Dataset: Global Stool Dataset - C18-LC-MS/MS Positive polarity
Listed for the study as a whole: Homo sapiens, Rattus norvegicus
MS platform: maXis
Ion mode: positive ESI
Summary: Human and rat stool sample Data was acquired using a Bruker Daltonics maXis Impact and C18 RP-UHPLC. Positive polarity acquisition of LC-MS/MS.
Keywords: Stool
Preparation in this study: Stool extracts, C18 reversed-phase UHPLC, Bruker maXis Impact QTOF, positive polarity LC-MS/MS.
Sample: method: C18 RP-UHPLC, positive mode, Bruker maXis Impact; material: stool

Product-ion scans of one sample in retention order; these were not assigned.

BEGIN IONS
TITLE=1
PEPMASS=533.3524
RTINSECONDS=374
110.0704 10
111.0699 5
156.0757 16
157.0762 6
166.0851 9
197.1327 5
398.3056 5
444.3058 67
445.3088 23
462.3164 100
463.3215 30
494.3304 5
512.3412 15
513.3472 10
515.3450 14
530.3522 8
531.3558 12
533.3512 14
END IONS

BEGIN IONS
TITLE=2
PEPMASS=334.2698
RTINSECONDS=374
91.0518 14
92.0569 5
93.0680 4
111.8946 3
185.1269 4
242.2079 100
243.2106 14
247.0946 4
254.0892 3
295.1698 3
334.2708 74
END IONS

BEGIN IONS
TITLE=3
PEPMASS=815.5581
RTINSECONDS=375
229.1553 5
247.1664 7
261.1811 6
335.2336 9
337.2488 6
353.2445 36
354.2476 13
355.2585 40
356.2638 9
371.2539 58
372.2559 20
373.2698 100
374.2741 20
389.2652 55
390.2677 13
391.2766 5
407.2753 20
408.2780 8
END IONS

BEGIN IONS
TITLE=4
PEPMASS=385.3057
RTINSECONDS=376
107.0836 47
121.1013 41
131.0834 36
145.0990 65
147.1151 38
157.0988 66
159.1169 41
173.1275 55
185.1300 44
187.1452 40
201.1602 44
211.1463 41
227.1413 52
255.2061 38
335.2338 46
353.2431 100
359.0719 72
371.2541 94
END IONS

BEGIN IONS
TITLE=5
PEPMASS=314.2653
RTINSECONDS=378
97.0615 12
105.0737 15
107.0843 13
114.1255 100
137.0922 12
139.0739 11
153.0170 30
159.1140 17
162.0983 11
163.1053 16
182.1515 32
191.1060 15
229.0502 12
231.0053 13
257.0417 12
274.0413 12
285.0337 13
302.0397 27
END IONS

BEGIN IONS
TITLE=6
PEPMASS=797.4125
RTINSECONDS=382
148.1102 32
180.0985 57
209.1245 27
288.1523 16
301.1515 97
302.1542 21
303.1669 45
374.2022 98
375.2095 16
387.2107 77
388.2156 28
411.1006 39
497.2710 26
509.2690 100
510.2733 17
511.2846 38
674.3415 28
676.3628 28
END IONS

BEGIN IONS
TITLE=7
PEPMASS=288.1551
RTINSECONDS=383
115.0521 19
122.0347 3
132.0542 4
137.0571 38
138.0605 3
143.0465 18
144.0531 4
151.0951 4
152.1039 4
160.0488 14
161.0558 9
171.0411 21
172.0455 3
175.0719 10
188.0438 10
203.0672 100
204.0699 14
288.1540 7
END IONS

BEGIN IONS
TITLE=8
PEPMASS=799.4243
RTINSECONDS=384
148.1095 24
180.0983 67
209.1250 42
301.1496 98
303.1648 99
304.1671 17
374.2004 78
375.2041 14
387.2086 100
388.2101 21
497.2658 16
499.2816 16
509.2667 79
510.2701 23
511.2824 64
512.2864 21
674.3417 15
676.3602 24
END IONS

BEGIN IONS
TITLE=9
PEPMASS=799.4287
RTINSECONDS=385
148.1095 21
180.0994 53
209.1267 25
291.1649 14
301.1505 45
303.1663 100
304.1684 12
355.2596 23
373.2678 22
374.2025 52
375.2024 15
387.2101 54
388.2114 16
499.2845 12
509.2693 42
511.2839 55
512.2868 18
676.3633 17
END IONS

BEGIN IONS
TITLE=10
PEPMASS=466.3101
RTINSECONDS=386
107.0834 23
147.1149 32
158.0792 23
159.1139 25
180.0997 49
185.1288 35
199.1461 34
209.1302 26
213.1588 22
229.1555 23
241.1910 22
247.1670 42
319.2384 23
337.2469 65
355.2581 100
356.2608 49
373.2717 31
412.2798 36
END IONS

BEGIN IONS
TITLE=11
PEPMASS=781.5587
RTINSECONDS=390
180.1001 26
301.2123 22
303.1691 35
319.2253 20
335.2259 15
337.2381 36
353.2476 28
355.2609 100
356.2640 32
357.2751 28
361.2797 29
371.2570 100
372.1426 15
372.2509 16
373.2717 48
374.2710 18
379.2952 42
464.2225 15
END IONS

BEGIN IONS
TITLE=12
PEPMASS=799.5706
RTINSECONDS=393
245.1529 5
259.1697 5
335.2372 8
337.2500 5
341.2486 7
353.2460 20
354.2525 7
355.2629 100
356.2660 27
357.2698 6
359.2567 5
371.2569 8
373.2737 25
389.2683 5
392.2475 6
393.2244 7
394.2256 5
395.2390 9
END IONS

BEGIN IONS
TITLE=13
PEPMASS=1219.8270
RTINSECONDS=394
245.1535 3
271.1697 7
335.2377 17
336.2403 4
353.2497 93
354.2520 25
355.2614 8
371.2594 49
372.2619 13
373.2727 6
389.2708 100
390.2729 27
391.2766 4
407.2795 6
795.5413 5
813.5540 28
814.5567 13
815.5597 4
END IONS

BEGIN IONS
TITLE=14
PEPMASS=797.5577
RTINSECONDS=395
180.0993 9
271.1717 8
335.2352 15
341.2490 10
353.2463 22
355.2624 100
356.2646 31
371.2583 16
372.2588 9
373.2716 25
374.2851 10
389.2694 16
390.2298 11
391.1739 9
391.2104 18
392.2457 15
393.2245 22
395.2398 26
END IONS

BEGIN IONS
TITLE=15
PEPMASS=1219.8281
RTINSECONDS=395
245.1542 3
271.1700 6
335.2381 15
336.2408 4
353.2490 88
354.2518 21
355.2597 5
371.2592 45
372.2622 11
373.2712 4
389.2704 100
390.2729 26
391.2774 5
407.2805 13
408.2839 4
795.5424 5
813.5540 21
814.5573 12
END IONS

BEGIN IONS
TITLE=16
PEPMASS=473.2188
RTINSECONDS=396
133.0648 49
143.0853 46
145.1017 89
157.1017 65
159.0821 53
159.1169 79
161.0598 100
169.1007 52
171.1170 51
185.1328 48
187.1118 59
201.1272 47
235.1498 49
249.1279 46
251.1437 57
277.1585 50
429.2618 89
430.2655 65
END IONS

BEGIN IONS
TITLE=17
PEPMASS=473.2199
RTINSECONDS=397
95.0124 56
143.0855 49
145.1009 50
157.1015 62
159.1170 100
161.0594 84
169.1015 47
171.1172 42
181.1006 41
183.1179 43
185.1327 40
193.0999 45
197.1326 44
209.1329 45
211.1130 53
225.1647 45
237.1282 48
429.2611 46
END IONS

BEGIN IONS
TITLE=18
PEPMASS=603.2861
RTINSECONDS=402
243.1143 11
285.1259 22
286.1272 4
299.1416 100
300.1443 23
301.1567 92
302.1608 17
303.1361 18
304.1379 5
480.1344 4
END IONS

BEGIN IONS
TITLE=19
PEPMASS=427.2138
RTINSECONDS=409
107.0862 50
109.0641 77
121.1028 86
131.0843 53
135.1143 81
145.1025 93
155.0859 85
159.1171 100
161.1325 95
163.1141 78
169.1038 76
171.1162 88
195.1390 51
204.1491 51
220.0796 49
221.1533 50
272.0982 54
317.1813 53
END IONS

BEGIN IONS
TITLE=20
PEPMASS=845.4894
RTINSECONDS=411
120.0852 7
135.1187 9
161.0605 14
161.1338 9
181.1293 10
221.1528 9
247.1728 12
301.1564 9
343.1698 9
355.2672 12
357.2818 100
358.2856 32
373.2747 7
385.3065 8
427.2101 7
471.2044 8
591.3278 7
843.4575 7
END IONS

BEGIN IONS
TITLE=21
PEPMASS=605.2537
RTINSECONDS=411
165.0197 34
166.0208 5
166.0872 17
180.1032 12
253.1307 3
289.1555 9
291.1750 3
299.1407 10
301.1567 13
303.1743 5
312.0909 5
315.0888 24
316.0909 7
330.1003 70
331.1018 11
480.1681 100
481.1731 30
482.1746 7
END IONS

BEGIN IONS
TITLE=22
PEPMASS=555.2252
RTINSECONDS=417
109.1007 8
119.0871 7
120.0828 9
145.0655 7
166.0872 11
243.1423 7
317.2300 9
335.2381 12
336.2452 8
353.2515 7
449.1679 7
451.2104 7
485.1914 9
495.2039 16
496.2023 8
522.3611 10
553.3378 8
555.2252 100
END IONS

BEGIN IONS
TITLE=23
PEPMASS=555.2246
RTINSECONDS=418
107.0854 6
120.0807 9
125.0964 6
149.0961 6
162.1128 6
166.0883 9
180.1008 8
189.1688 7
211.1443 8
353.2557 6
410.2285 7
451.2087 10
495.2003 16
496.2040 7
522.3651 7
539.3765 6
553.3337 7
555.2236 100
END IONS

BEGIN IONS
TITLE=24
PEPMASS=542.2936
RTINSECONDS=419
162.1138 100
163.1173 11
339.1759 5
381.1868 5
483.2189 12
484.2227 4
END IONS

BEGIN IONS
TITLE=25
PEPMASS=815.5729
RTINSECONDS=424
245.1549 3
335.2397 5
337.2541 4
353.2502 19
354.2531 5
355.2665 100
356.2691 20
371.2614 80
372.2643 21
373.2770 95
374.2798 20
END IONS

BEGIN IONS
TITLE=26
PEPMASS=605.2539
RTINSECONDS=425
165.0191 8
166.0861 7
180.1016 5
301.1556 6
315.0876 8
330.0997 26
331.1020 5
480.1685 100
481.1719 30
482.1751 7
END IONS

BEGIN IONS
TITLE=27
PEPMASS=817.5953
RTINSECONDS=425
159.1175 4
213.1651 7
245.1553 12
247.1705 5
259.1709 4
319.2437 9
337.2549 23
338.2579 7
355.2709 100
355.8877 9
356.2712 96
357.2723 17
371.2604 4
373.2797 98
373.9111 4
374.2810 71
375.2824 10
391.2871 9
END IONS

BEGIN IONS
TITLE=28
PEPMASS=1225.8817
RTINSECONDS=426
337.2549 5
355.2685 84
356.2701 48
357.2722 5
373.2801 100
373.9109 4
374.2813 77
375.2829 9
391.2872 19
392.2907 5
781.5672 6
799.5793 20
800.5815 10
817.5911 40
818.5947 32
819.5955 9
END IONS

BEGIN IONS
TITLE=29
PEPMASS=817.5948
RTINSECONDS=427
159.1176 5
213.1652 7
245.1555 14
247.1704 4
259.1707 4
261.1861 4
319.2441 9
337.2548 24
338.2577 5
355.2705 100
355.8863 10
356.2708 98
357.2720 17
373.2794 100
373.9106 4
374.2806 72
375.2822 9
391.2867 10
END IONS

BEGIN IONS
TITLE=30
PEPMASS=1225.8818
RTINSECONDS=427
337.2543 4
355.2680 84
356.2696 39
357.2717 5
373.2794 100
373.9098 3
374.2806 63
375.2826 6
391.2871 17
392.2896 5
781.5651 5
799.5781 15
800.5809 8
817.5908 38
818.5944 28
819.5945 7
END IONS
